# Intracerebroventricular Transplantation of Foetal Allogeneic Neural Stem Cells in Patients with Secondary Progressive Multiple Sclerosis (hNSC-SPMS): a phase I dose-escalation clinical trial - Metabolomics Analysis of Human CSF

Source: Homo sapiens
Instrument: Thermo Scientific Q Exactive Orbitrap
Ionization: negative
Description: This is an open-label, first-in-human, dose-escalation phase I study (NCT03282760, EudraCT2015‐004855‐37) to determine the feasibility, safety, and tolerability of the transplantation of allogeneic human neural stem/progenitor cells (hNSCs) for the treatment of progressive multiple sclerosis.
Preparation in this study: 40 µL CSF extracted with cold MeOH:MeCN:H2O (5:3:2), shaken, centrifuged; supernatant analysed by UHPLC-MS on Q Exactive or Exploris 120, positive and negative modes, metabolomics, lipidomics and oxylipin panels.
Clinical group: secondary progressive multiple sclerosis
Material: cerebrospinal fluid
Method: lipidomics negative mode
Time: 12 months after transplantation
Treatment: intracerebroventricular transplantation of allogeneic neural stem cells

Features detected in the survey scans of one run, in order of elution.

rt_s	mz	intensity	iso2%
114	135.0441	1.0e4	-
114	524.1123	9.4e3	-
115	222.6788	4.3e4	-
115	312.4975	4.1e4	-
115	296.5107	3.1e4	-
115	313.1764	1.2e4	-
115	284.0304	1.2e4	-
115	264.9833	1.1e4	-
115	313.4960	1.1e4	-
115	173.0923	9.4e3	-
115	184.1083	8.8e3	-
115	141.0739	8.0e3	-
115	277.1842	7.1e4	-
115	478.2526	1.4e4	-
115	298.2472	1.4e4	-
115	200.7266	1.0e4	-
116	337.2058	2.1e4	-
116	225.1855	1.4e4	-
116	452.0725	1.1e4	-
116	317.9765	1.0e4	-
116	143.9903	9.4e3	-
116	360.0168	1.7e4	-
116	257.2395	1.5e4	-
116	375.1813	1.1e4	-
116	231.1430	9.8e3	-
116	254.1509	9.3e3	-
116	285.0268	8.7e3	-
117	187.0869	1.6e4	-
117	218.0932	8.1e3	-
117	239.0231	3.2e4	-
117	279.1717	2.1e4	-
117	263.1515	1.4e4	-
117	204.1233	9.2e3	-
117	139.0752	7.4e3	-
117	307.1916	7.5e4	-
117	405.2858	1.4e4	-
117	241.1192	1.3e4	-
118	217.0753	1.2e4	-
118	208.9499	9.0e3	-
118	164.8171	1.1e5	-
119	247.0439	9.3e4	-
119	309.1745	8.3e4	-
119	211.0634	6.7e4	-
119	223.3756	6.6e4	-
119	169.0337	4.6e4	-
119	209.0302	4.3e4	-
119	133.9847	3.2e4	-
119	207.0873	3.0e4	-
119	168.0188	2.6e4	-
119	504.0353	2.5e4	-
119	151.9873	2.0e4	-
119	284.9745	2.0e4	-
119	249.0284	2.0e4	-
119	136.9720	1.6e4	-
119	201.3223	1.5e4	-
119	167.1180	1.3e4	-
119	469.0876	1.1e5	-
119	247.0312	9.2e4	-
119	225.0616	5.4e4	-
119	222.6834	3.7e4	-
119	179.0193	3.5e4	-
119	280.9820	2.8e4	-
119	153.0021	2.7e4	-
119	288.1818	2.7e4	-
119	345.0681	2.2e4	-
119	237.1242	2.1e4	-
119	200.1285	2.1e4	-
119	195.0144	1.9e4	-
119	169.0159	1.9e4	-
120	388.2821	1.1e5	-
120	313.6572	6.6e4	-
120	457.0643	6.1e4	-
120	297.5821	5.6e4	-
120	479.1083	4.9e4	-
120	437.0251	4.6e4	-
120	154.9463	4.4e4	-
120	312.5052	4.4e4	-
120	296.5172	3.8e4	-
120	493.1241	3.2e4	-
120	420.0513	3.2e4	-
120	270.2157	2.2e4	-
120	269.0134	2.2e4	-
120	171.0191	2.1e4	-
120	429.0461	1.2e5	-
120	304.9644	1.2e5	-
120	301.0407	1.1e5	-
120	509.0099	1.0e5	-
120	509.0644	8.8e4	-
120	471.0663	8.7e4	32
120	595.1010	8.1e4	-
120	433.0122	8.0e4	-
120	244.9974	8.0e4	-
120	173.0243	7.8e4	-
120	419.0505	6.3e4	-
120	208.9754	6.3e4	-
120	287.0447	5.5e4	-
120	581.0491	5.0e4	-
120	232.9244	5.0e4	-
120	603.0570	4.4e4	-
120	507.1391	4.4e4	-
120	228.9659	4.1e4	-
120	579.0702	3.9e4	-
120	488.1086	3.8e4	-
120	279.1638	3.8e4	-
120	505.0176	3.3e4	-
120	473.1089	3.2e4	-
120	266.9560	2.6e4	-
120	158.8576	2.4e4	-
120	266.9629	2.3e4	-
120	746.1378	2.1e4	-
120	301.0317	2.0e4	-
120	507.0136	1.9e4	-
120	471.9987	1.8e4	-
120	303.0026	1.7e4	-
121	159.9447	1.1e5	-
121	179.9040	7.4e4	-
121	358.0140	5.8e4	-
121	523.0626	5.6e4	-
121	432.3049	4.8e4	-
121	221.1292	4.8e4	-
121	397.0662	4.4e4	-
121	137.0264	4.0e4	-
121	335.0603	2.8e4	-
121	284.1619	2.6e4	-
121	173.0712	1.9e4	-
121	417.2101	1.8e4	-
121	341.2079	1.7e4	-
121	244.1554	1.6e4	-
121	281.1512	1.4e4	-
121	156.1019	1.3e4	-
121	157.7895	1.3e4	-
121	430.0168	3.5e4	-
121	281.0151	3.4e4	-
121	367.2127	2.7e4	-
121	361.0811	1.9e4	-
121	270.1463	1.9e4	-
121	232.1090	1.8e4	-
121	284.1698	1.8e4	-
121	235.1200	1.8e4	-
121	178.5020	1.7e4	-
121	223.1084	1.6e4	-
121	156.9800	1.3e4	-
122	140.0706	8.8e4	-
122	137.0709	8.7e4	-
122	286.1663	3.1e4	-
122	294.1826	2.6e4	-
122	219.1134	2.5e4	-
122	224.1288	2.4e4	-
122	257.1508	1.9e4	-
122	233.1293	1.8e4	-
122	217.1089	1.4e4	-
122	183.1019	1.3e4	-
122	291.2005	6.5e4	-
122	388.2721	4.1e4	-
122	353.2005	3.1e4	-
122	296.5106	2.7e4	-
122	183.0767	1.9e4	-
122	213.1241	1.6e4	-
122	251.1401	1.6e4	-
122	226.1082	1.5e4	-
122	264.1355	1.4e4	-
123	135.0471	9.5e4	-
123	226.1443	3.4e4	-
123	231.1346	2.4e4	-
123	214.1889	1.6e4	-
123	142.0192	1.5e4	-
123	277.1562	1.5e4	-
123	365.0315	1.5e4	-
123	211.1335	1.4e4	-
123	299.0072	2.4e4	-
123	595.1215	2.3e4	-
123	397.2260	2.1e4	-
123	177.0660	1.8e4	-
124	299.2017	2.5e4	-
124	223.0818	2.1e4	-
124	308.1620	1.7e4	-
124	233.1544	8.8e4	-
124	329.0734	2.9e4	-
124	175.0868	2.0e4	-
124	239.2013	1.9e4	-
124	453.0910	1.7e4	-
124	238.9896	1.4e4	-
124	389.8768	5.8e4	-
124	169.0861	1.5e4	-
124	227.0287	1.2e4	-
124	257.1757	1.1e4	-
125	525.0599	1.7e4	-
125	179.0556	1.4e4	-
125	581.0491	1.3e4	-
125	192.0772	1.3e4	-
125	701.3335	1.2e4	-
125	315.0218	2.8e4	-
125	267.1716	2.0e4	-
125	377.9860	1.5e4	-
125	243.1348	1.3e4	-
125	177.9674	1.1e4	-
126	388.1555	7.0e4	-
126	554.3466	3.3e4	-
126	317.0549	1.8e4	-
126	196.0973	1.7e4	-
126	526.2526	1.7e4	-
126	603.0566	1.5e4	-
126	142.0862	1.1e4	-
126	202.0288	5.8e4	-
126	242.1397	1.6e4	-
126	421.2270	1.4e4	-
126	146.0713	1.3e4	-
126	272.1506	1.3e4	-
126	223.1199	2.0e4	-
126	249.1356	9.8e3	-
127	259.1191	3.6e4	-
127	333.1382	3.6e4	-
127	255.1349	3.2e4	-
127	311.0630	2.3e4	-
127	343.1706	1.7e4	-
127	241.1193	1.7e4	-
127	192.1024	1.4e4	-
127	239.4452	1.2e4	-
127	203.0931	1.2e4	-
127	473.2827	2.6e4	-
128	312.4984	1.7e4	-
128	189.0067	1.5e4	-
128	298.2471	1.4e4	-
128	269.0132	1.2e4	-
128	323.1899	1.2e4	-
128	293.1797	8.7e4	-
128	327.0943	3.2e4	-
128	600.1100	3.0e4	-
128	573.0906	1.9e4	-
128	509.1186	1.5e4	-
128	199.1082	1.4e4	-
128	235.1200	1.2e4	-
129	327.1804	1.7e4	-
129	263.1516	1.3e4	-
129	244.1553	1.3e4	-
129	202.1078	1.2e4	-
129	148.0506	1.1e4	-
129	159.9747	2.8e4	-
129	205.1089	1.5e4	-
129	287.9945	1.4e4	-
129	253.0753	1.4e4	-
129	239.2015	9.7e3	-
130	580.3620	2.5e4	-
130	209.0929	1.9e4	-
130	250.1195	1.5e4	-
130	267.1352	1.5e4	-
130	390.8812	1.5e4	-
130	168.0017	1.4e4	-
130	261.1454	1.3e4	-
130	250.1450	1.2e4	-
130	375.1813	1.8e4	-
130	426.0724	1.7e4	-
130	238.1559	1.6e4	-
130	144.1019	1.5e4	-
131	313.0430	7.3e4	-
131	635.0372	5.7e4	-
131	407.0862	4.7e4	-
131	239.1400	2.7e4	-
131	305.2156	2.6e4	-
131	637.0349	2.6e4	-
131	662.0562	2.3e4	-
131	225.1604	2.0e4	-
131	466.1116	1.7e4	-
131	237.0438	1.2e4	-
131	331.0527	1.1e5	-
131	439.0688	8.6e4	-
131	441.0658	5.9e4	-
131	436.2055	4.6e4	-
131	281.9799	1.7e4	-
131	432.1240	1.5e4	-
131	246.1247	1.4e4	-
132	299.2591	6.0e4	-
132	510.0098	3.2e4	-
132	165.1023	2.4e4	-
132	594.1228	4.4e4	-
132	126.9038	2.2e4	-
132	144.0655	2.1e4	-
133	206.9961	1.0e5	-
133	242.1757	5.3e4	-
133	220.9954	3.8e4	-
133	271.2282	3.6e4	-
133	464.0585	3.5e4	-
133	132.9755	2.5e4	-
133	321.0624	1.1e5	-
133	595.1011	1.0e5	-
133	335.5691	9.0e4	-
133	450.0619	8.4e4	-
133	377.0391	7.3e4	-
133	243.0356	6.6e4	-
133	500.0730	6.4e4	-
133	355.9988	6.3e4	-
133	501.0693	5.0e4	-
133	255.1961	4.8e4	-
133	355.0010	4.5e4	-
133	284.9742	4.5e4	-
133	282.9860	4.4e4	-
133	242.2206	4.3e4	-
133	168.0188	4.0e4	-
133	407.2656	4.0e4	-
133	565.0187	3.0e4	-
134	499.0716	1.1e5	-
134	221.0486	9.4e4	-
134	261.0417	7.3e4	-
134	433.0297	7.1e4	-
134	527.0203	5.4e4	-
134	238.9689	4.4e4	-
134	191.9831	4.1e4	-
134	501.0869	4.0e4	-
134	236.9768	3.6e4	-
134	455.0487	3.5e4	-
134	165.0979	3.1e4	-
134	152.0119	2.8e4	-
134	148.9574	2.8e4	-
134	150.0549	1.9e4	-
135	463.0955	8.6e4	-
135	473.1091	3.3e4	-
135	223.6769	6.3e4	-
135	242.0382	4.9e4	-
135	224.6721	4.4e4	-
135	746.1370	3.8e4	-
135	493.1243	2.9e4	-
135	179.9038	1.9e4	-
136	238.6760	1.1e5	-
136	213.1854	8.3e4	-
136	168.1020	4.2e4	-
136	526.0905	3.9e4	-
136	221.1543	3.0e4	-
136	241.1558	2.6e4	-
136	389.2939	4.2e4	-
136	141.0657	3.1e4	-
136	395.0677	2.5e4	-
136	177.1024	2.2e4	-
136	135.0550	2.1e4	-
136	157.0607	2.1e4	-
137	297.2436	8.6e4	-
137	391.0199	8.1e4	-
137	154.0863	7.7e4	-
137	203.0287	3.3e4	-
137	191.0821	2.9e4	-
137	197.0927	2.7e4	-
137	126.9037	2.1e4	-
137	305.1977	7.2e4	-
137	509.0275	2.8e4	-
138	179.0193	6.6e4	-
138	302.0055	6.2e4	-
138	135.0469	4.2e4	-
138	147.0553	1.7e4	-
138	165.2631	8.7e4	-
138	433.1023	5.8e4	-
138	223.1228	5.0e4	-
138	195.0144	4.9e4	-
138	473.2177	3.6e4	-
138	226.0362	2.2e4	-
139	280.9820	6.0e4	-
139	133.9847	5.9e4	-
139	211.0458	5.6e4	-
139	281.9800	3.5e4	-
139	152.9671	1.1e5	-
139	247.0311	9.8e4	-
139	207.0872	8.3e4	-
139	136.9720	4.7e4	-
139	153.0021	4.5e4	-
139	151.9872	4.4e4	-
139	465.0928	3.7e4	-
140	193.0351	1.1e5	-
140	507.0306	1.1e5	-
140	225.0615	9.9e4	-
140	169.0336	6.6e4	-
140	508.0310	6.4e4	-
140	147.0292	6.0e4	-
140	203.0288	4.7e4	-
140	226.1442	4.7e4	-
140	284.9917	4.5e4	-
140	197.1290	4.5e4	-
140	154.9462	4.2e4	-
140	224.1285	3.3e4	-
140	286.1663	3.3e4	-
140	215.0092	3.1e4	-
140	200.1730	2.8e4	-
140	301.0303	2.5e4	-
140	208.9755	1.2e5	-
140	244.9974	1.1e5	-
140	457.0642	1.1e5	-
140	223.1448	9.3e4	-
140	359.0477	8.3e4	-
140	305.9640	7.8e4	-
140	565.0180	7.7e4	-
140	506.0159	7.0e4	-
140	287.0444	6.7e4	-
140	388.8630	6.1e4	-
140	479.1086	6.0e4	-
140	266.9617	5.9e4	-
140	488.1089	5.7e4	-
140	506.0518	5.6e4	-
140	527.0203	5.6e4	-
140	517.0300	5.5e4	-
140	302.0227	5.2e4	-
140	477.0933	4.7e4	-
140	221.1292	4.5e4	-
140	581.0694	4.2e4	-
